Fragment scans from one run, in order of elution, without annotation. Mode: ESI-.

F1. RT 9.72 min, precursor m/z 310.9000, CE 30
Peak m/z: 214.9139; 232.9244; 274.8816; 292.8948
RelativeIntensity: 16; 55; 999; 25

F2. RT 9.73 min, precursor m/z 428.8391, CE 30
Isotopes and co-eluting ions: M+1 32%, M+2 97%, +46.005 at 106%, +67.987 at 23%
Peak m/z: 42.9998; 59.0156; 78.9580; 116.9272; 194.9008; 232.9217; 248.9773; 254.8816; 314.8463; 314.8596; 339.9317; 366.8510; 392.8500; 410.8994
RelativeIntensity: 71; 230; 48; 294; 190; 62; 150; 999; 483; 97; 301; 208; 54; 110

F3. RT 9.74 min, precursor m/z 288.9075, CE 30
Peak m/z: 100.9731; 114.9348; 120.9769; 154.9475; 174.8910; 182.9218; 196.9023; 198.8986; 198.9525; 214.9138; 216.9124; 220.8700; 232.9265; 234.9246; 238.8822; 252.8722; 252.9676; 270.9518
RelativeIntensity: 15; 72; 21; 59; 25; 24; 64; 34; 44; 342; 73; 32; 999; 390; 14; 26; 22; 53

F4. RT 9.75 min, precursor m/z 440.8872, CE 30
Peak m/z: 59.0137; 265.1482; 266.1505; 267.1471; 378.8843; 404.8415; 404.8923; 422.8590
RelativeIntensity: 25; 999; 334; 510; 168; 43; 260; 443

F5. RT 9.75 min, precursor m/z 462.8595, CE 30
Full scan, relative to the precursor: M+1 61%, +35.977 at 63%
Peak m/z: 59.0166
RelativeIntensity: 999

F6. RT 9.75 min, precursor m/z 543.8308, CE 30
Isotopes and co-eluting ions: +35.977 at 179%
Peak m/z: 145.0918
RelativeIntensity: 999

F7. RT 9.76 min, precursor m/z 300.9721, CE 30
Peak m/z: 43.0004; 59.0144; 238.9507; 248.9845; 282.9568
RelativeIntensity: 195; 57; 172; 293; 999

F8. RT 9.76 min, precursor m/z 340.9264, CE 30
Peak m/z: 61.9922; 167.0216; 220.9073; 248.9734; 249.9886; 258.9130; 262.8546; 278.8728
RelativeIntensity: 798; 491; 753; 999; 600; 611; 616; 423

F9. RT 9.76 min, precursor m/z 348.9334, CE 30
Peak m/z: 78.9623; 96.9588; 188.9356; 248.9755; 265.1506; 286.9188; 287.9192; 312.8330; 330.9217
RelativeIntensity: 45; 150; 70; 999; 412; 515; 258; 269; 369

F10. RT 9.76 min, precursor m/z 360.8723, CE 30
Peak m/z: 59.0140; 96.9615; 265.1450; 342.8777
RelativeIntensity: 157; 37; 999; 344

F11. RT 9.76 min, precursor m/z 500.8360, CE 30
Peak m/z: 53.0826; 418.8365; 422.8596; 464.8347; 464.8695
RelativeIntensity: 212; 994; 999; 628; 838

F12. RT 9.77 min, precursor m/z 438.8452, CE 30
Peak m/z: 96.9604; 265.1466; 358.8389; 384.8312; 402.8484
RelativeIntensity: 12; 999; 18; 10; 11

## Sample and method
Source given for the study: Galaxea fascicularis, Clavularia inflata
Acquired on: ABI Sciex 6600 TripleTOF
Sample: treatment: control (27 °C); material: whole coral holobiont; method: HILIC, negative mode; time: 72 h; chromatography: HILIC; ACQUITY UPLC BEH Amide (100 x 2.1mm,1.7um)
Study: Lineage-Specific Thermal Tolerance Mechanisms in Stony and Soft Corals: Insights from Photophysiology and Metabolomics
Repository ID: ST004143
